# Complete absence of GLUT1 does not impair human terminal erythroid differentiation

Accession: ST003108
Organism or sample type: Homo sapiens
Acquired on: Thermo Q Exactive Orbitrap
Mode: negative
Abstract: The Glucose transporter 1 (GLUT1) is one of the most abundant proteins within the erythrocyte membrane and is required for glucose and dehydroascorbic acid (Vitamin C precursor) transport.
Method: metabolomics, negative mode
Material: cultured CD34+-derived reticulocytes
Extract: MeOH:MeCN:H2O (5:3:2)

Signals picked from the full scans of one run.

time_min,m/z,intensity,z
0.53,298.9299,6.7e4,-
0.53,436.9548,4.5e4,-
0.53,402.0450,3.5e4,-
0.53,691.9806,2.3e4,-
0.53,378.8962,1.8e4,-
0.53,628.0561,1.7e4,1
0.53,550.0243,1.6e4,-
0.53,678.9842,1.5e4,-
0.53,483.9646,1.3e4,-
0.53,338.0044,1.2e4,-
0.53,633.1261,1.1e4,-
0.53,587.9782,1.0e4,-
0.53,831.0063,8.6e3,-
0.53,610.1024,7.9e3,-
0.53,638.1265,7.5e3,-
0.53,472.9266,7.1e3,-
0.53,216.9087,5.8e3,-
0.53,951.1392,5.3e3,-
0.53,452.9485,3.9e3,-
0.54,268.9157,1.2e4,-
0.54,432.9339,1.1e4,-
0.54,583.0164,6.7e3,-
0.55,524.9809,5.6e4,-
0.55,580.0916,3.9e4,-
0.55,372.9842,3.1e4,-
0.55,872.0333,2.1e4,-
0.55,440.0217,1.8e4,-
0.55,387.0345,1.6e4,-
0.55,280.9194,1.6e4,-
0.55,615.0129,1.5e4,-
0.55,196.9222,9.2e3,-
0.55,370.9781,5.6e4,-
0.55,434.9496,4.7e4,-
0.55,354.0609,4.6e4,-
0.55,305.5701,4.2e4,-
0.55,445.0151,3.8e4,-
0.55,620.0201,3.4e4,-
0.55,481.9768,3.3e4,-
0.55,402.0106,3.0e4,-
0.55,386.9996,2.8e4,-
